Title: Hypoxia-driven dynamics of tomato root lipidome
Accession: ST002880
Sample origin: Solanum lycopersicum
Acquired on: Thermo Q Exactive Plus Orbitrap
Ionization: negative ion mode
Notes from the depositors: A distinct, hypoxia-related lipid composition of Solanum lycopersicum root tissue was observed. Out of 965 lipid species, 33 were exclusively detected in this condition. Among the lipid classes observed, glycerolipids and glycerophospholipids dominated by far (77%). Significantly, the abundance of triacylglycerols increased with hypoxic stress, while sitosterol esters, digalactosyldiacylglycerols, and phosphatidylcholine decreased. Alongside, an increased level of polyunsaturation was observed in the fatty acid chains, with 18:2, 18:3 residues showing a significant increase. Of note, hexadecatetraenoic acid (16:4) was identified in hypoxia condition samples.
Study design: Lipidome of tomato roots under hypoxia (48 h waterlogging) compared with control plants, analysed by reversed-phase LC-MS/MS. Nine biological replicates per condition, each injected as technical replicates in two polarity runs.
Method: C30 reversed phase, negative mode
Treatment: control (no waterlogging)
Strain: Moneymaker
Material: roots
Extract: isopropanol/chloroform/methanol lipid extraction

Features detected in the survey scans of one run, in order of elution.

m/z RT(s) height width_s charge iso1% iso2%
228.9055 741 1.2e5 13 - - -
160.9346 741 1.2e5 13 - - -
156.8939 741 1.1e5 18 - - -
157.9001 741 1.1e5 16 - - -
127.0388 741 8.2e4 53 - - -
794.5350 741 7.8e4 8 - - -
112.9978 741 7.8e4 60 - - -
779.4988 741 7.5e4 13 - - -
340.8597 741 6.2e4 18 - - -
176.9125 741 5.9e4 19 - - -
119.9334 741 5.6e4 13 - - -
158.9849 741 5.6e4 35 - - -
100.9246 743 5.2e5 8 - - -
750.5076 743 2.6e5 8 1 45 -
680.4726 743 2.2e5 11 1 36 18
115.9154 743 1.9e5 32 - - -
112.9884 743 1.7e5 65 - - -
693.4754 743 1.5e5 6 1 21 -
114.9886 743 1.4e5 19 - - -
119.9230 743 1.3e5 18 - - -
583.1371 743 9.8e4 18 - - -
146.9380 743 8.2e4 32 - - -
575.4353 743 7.1e4 14 - - -
407.1690 743 6.8e4 16 - - -
551.1991 743 6.8e4 16 - - -
161.8930 743 6.1e4 19 - - -
817.5148 744 6.1e5 16 1 41 14
726.4626 744 3.3e5 8 1 46 18
705.4720 744 2.4e5 16 1 43 -
743.4871 744 9.4e4 13 - - -
643.4422 744 6.8e4 8 - - -
614.4994 746 5.4e4 16 - - -
612.4849 749 3.7e5 12 1 41 -
975.4910 752 9.4e4 17 1 80 -
766.5418 754 9.6e4 13 - - -
754.5036 757 1.2e5 15 1 57 -
974.4910 757 5.6e4 15 - - -
825.7907 758 5.3e4 14 - - -
740.5206 761 8.1e4 6 - - -
719.4878 761 8.1e4 17 1 49 -
159.0289 763 6.1e4 68 - - -
742.5481 764 6.2e5 9 1 44 11
935.5195 764 1.6e5 8 1 55 -
889.5310 764 1.2e5 7 1 49 -
947.5945 764 9.1e4 10 1 60 -
985.6109 766 6.1e5 9 1 54 21
772.5157 766 1.2e5 18 1 59 -
856.5255 766 1.2e5 8 1 60 -
578.4193 766 1.1e5 9 1 26 -
112.9799 766 9.6e4 11 - - -
791.5303 766 9.4e4 8 1 58 -
765.5164 766 7.2e4 8 1 56 -
115.9149 768 8.3e4 15 - - -
910.4556 768 5.7e4 9 1 59 -
767.4880 769 1.9e5 10 1 39 -
113.0226 769 1.5e5 16 - - -
715.4561 769 9.6e4 20 1 47 -
113.9876 771 4.0e5 45 - - -
741.4720 771 2.5e5 17 1 36 13
112.9460 771 1.1e5 13 - - -
657.4504 771 1.1e5 17 1 34 -
115.9153 771 9.5e4 11 - - -
158.9106 771 9.1e4 15 - - -
483.1958 771 5.4e4 16 - - -
859.5346 772 5.8e5 11 1 58 15
726.5504 772 2.4e5 11 1 37 14
840.5457 772 2.1e5 13 1 44 15
814.5611 772 2.1e5 11 1 40 12
597.1890 772 7.6e4 13 1 42 -
101.9400 772 6.9e4 16 - - -
112.9895 772 6.9e4 13 - - -
159.0411 772 6.7e4 20 - - -
762.5304 772 5.8e4 10 - - -
629.1268 772 5.4e4 11 - - -
767.5319 774 4.1e5 10 1 39 11
112.9801 774 1.5e5 13 - - -
112.9810 774 1.3e5 15 - - -
830.5696 774 1.2e5 19 - - -
159.0389 774 1.0e5 37 - - -
115.9152 774 1.0e5 21 - - -
437.2057 774 9.4e4 10 - - -
158.9690 774 7.9e4 31 - - -
226.9782 774 7.3e4 13 - - -
116.9234 774 6.2e4 16 - - -
790.5518 776 1.6e5 13 1 18 -
115.9595 776 9.6e4 27 - - -
199.8504 776 8.6e4 14 - - -
342.8552 776 7.1e4 18 - - -
228.9055 776 6.3e4 11 - - -
643.1788 777 1.8e5 14 1 43 20
333.8561 777 6.3e4 13 - - -
334.8550 777 5.6e4 10 - - -
112.9978 777 5.6e4 19 - - -
198.8638 777 5.3e4 11 - - -
200.8583 779 4.8e5 11 - - -
259.9007 779 1.8e5 15 - - -
201.8584 779 1.3e5 13 - - -
256.9064 779 1.0e5 10 1 17 -
336.8560 779 9.1e4 8 - - -
157.9000 779 8.0e4 22 - - -
213.9103 779 7.2e4 13 - - -
341.8575 779 5.8e4 18 - - -
136.8905 781 2.7e5 11 - - -
313.0786 781 1.2e5 8 - - -
239.0596 781 1.0e5 10 - - -
165.0399 781 8.9e4 8 - - -
132.8990 781 5.4e4 13 - - -
845.4282 782 2.7e5 18 1 58 23
135.8936 782 9.1e4 11 - - -
839.4354 782 6.3e4 17 1 46 -
340.2364 785 2.6e5 73 - - -
577.4476 787 7.9e4 11 1 48 -
561.5231 789 1.4e5 9 1 33 -
831.5304 789 1.2e5 9 1 50 -
760.5580 790 1.1e5 13 1 56 -
887.4384 790 1.1e5 17 1 60 22
886.4392 790 6.9e4 17 - - -
838.4337 791 1.0e5 17 - - -
852.5761 791 6.8e4 12 1 67 -
719.4872 791 6.1e4 10 - - -
842.4284 793 1.6e5 18 1 66 -
767.5312 794 9.8e4 10 - - -
598.5058 796 2.1e5 15 1 51 -
112.9800 796 8.7e4 8 - - -
666.4930 796 7.0e4 6 - - -
781.6323 796 5.9e4 12 - - -
112.9888 797 1.1e5 9 - - -
756.5190 799 5.7e5 10 1 44 9
752.5360 799 8.2e4 11 - - -
710.4668 800 2.9e5 11 1 56 -
596.4900 800 2.4e5 17 1 47 -
664.4778 800 1.0e5 13 1 43 -
771.5189 800 9.1e4 17 - - -
768.5191 800 7.1e4 14 1 50 -
947.4594 802 6.7e4 9 1 70 -
112.9972 802 6.1e4 22 - - -
707.4875 804 1.6e5 14 1 43 -
146.9226 805 3.2e5 39 - - -
835.5591 807 1.6e5 13 1 58 -
824.5461 807 7.1e4 14 1 47 -
859.5345 808 3.2e5 13 1 47 16
756.5629 810 1.2e5 11 1 45 -
973.6110 811 5.5e5 11 1 57 23
798.5295 811 2.8e5 13 1 45 -
776.5455 811 2.1e5 14 1 54 15
115.9148 811 9.9e4 10 - - -
111.0074 811 5.7e4 29 - - -
113.0230 813 2.5e5 30 - - -
709.4819 813 9.4e4 24 - - -
892.6081 813 6.2e4 16 1 55 -
112.9802 815 1.9e5 25 - - -
112.9807 815 1.7e5 27 - - -
115.9151 815 1.5e5 19 - - -
173.9254 815 1.1e5 39 - - -
873.5505 815 8.8e4 11 1 56 -
116.9677 815 8.4e4 22 - - -
680.4878 815 7.4e4 13 - - -
407.1690 815 6.9e4 24 - - -
693.4502 815 5.4e4 27 1 52 -
189.9204 816 4.7e5 25 - - -
134.9206 816 2.0e5 19 - - -
158.9674 816 1.6e5 8 - - -
128.9273 816 1.3e5 22 - - -
116.9691 816 5.7e4 24 - - -
840.4721 816 5.5e4 8 1 83 -
683.4662 818 3.4e5 21 1 41 12
739.5407 818 2.8e5 11 - - -
176.9124 818 2.3e5 6 - - -
115.9604 818 1.4e5 19 - - -
781.5474 818 1.3e5 10 1 41 -
159.0403 818 1.3e5 19 - - -
144.9587 818 9.4e4 22 - - -
115.9405 818 8.1e4 22 - - -
737.5477 818 8.0e4 14 1 55 -
144.9797 818 6.0e4 25 - - -
114.9327 819 6.0e5 41 - - -
160.9174 819 2.5e5 21 - - -
112.9884 819 1.9e5 32 - - -
112.9457 819 1.7e5 35 - - -
115.8793 819 1.6e5 16 - - -
274.8960 819 1.3e5 16 - - -
786.5740 819 1.3e5 14 1 53 -
101.9400 819 1.2e5 25 - - -
260.8991 819 1.1e5 18 - - -
160.9345 819 1.1e5 19 - - -
127.0388 819 8.1e4 73 - - -
146.9379 819 7.0e4 32 - - -
115.9249 819 5.9e4 25 - - -
102.9321 819 5.4e4 61 - - -
117.9178 821 6.1e5 21 - - -
142.9279 821 5.5e5 24 - - -
130.9278 821 3.7e5 38 - - -
784.5139 821 3.7e5 13 1 56 -
145.9301 821 3.6e5 22 - - -
793.5145 821 2.4e5 14 1 57 -
138.0185 821 2.3e5 56 - - -
764.5233 821 1.8e5 11 1 67 -
102.9306 821 1.6e5 27 - - -
597.1888 821 1.6e5 29 1 45 -
101.9227 821 1.5e5 22 - - -
